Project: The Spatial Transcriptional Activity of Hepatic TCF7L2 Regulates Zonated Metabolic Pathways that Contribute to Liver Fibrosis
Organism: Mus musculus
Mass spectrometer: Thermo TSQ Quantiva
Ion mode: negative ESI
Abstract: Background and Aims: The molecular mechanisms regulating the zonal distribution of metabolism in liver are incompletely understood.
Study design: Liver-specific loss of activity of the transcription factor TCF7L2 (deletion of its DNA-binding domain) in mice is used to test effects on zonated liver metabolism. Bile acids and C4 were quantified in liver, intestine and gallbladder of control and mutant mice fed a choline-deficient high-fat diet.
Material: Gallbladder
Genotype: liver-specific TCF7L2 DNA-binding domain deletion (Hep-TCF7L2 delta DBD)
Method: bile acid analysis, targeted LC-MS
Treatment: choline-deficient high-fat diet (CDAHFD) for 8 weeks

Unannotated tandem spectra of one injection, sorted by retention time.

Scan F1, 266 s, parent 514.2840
- high (>50%): 514.284

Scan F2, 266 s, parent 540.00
- high (>50%): 540.000

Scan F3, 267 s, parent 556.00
- high (>50%): 556.000

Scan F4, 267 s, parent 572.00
- high (>50%): 572.000

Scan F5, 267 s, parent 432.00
- high (>50%): 432.000

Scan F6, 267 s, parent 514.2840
- high (>50%): 514.284

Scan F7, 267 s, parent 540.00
- high (>50%): 540.000

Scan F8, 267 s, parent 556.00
- high (>50%): 556.000

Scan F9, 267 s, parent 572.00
- high (>50%): 572.000

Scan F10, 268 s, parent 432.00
- high (>50%): 432.000

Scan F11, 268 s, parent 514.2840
- high (>50%): 514.284

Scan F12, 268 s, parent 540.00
- high (>50%): 540.000
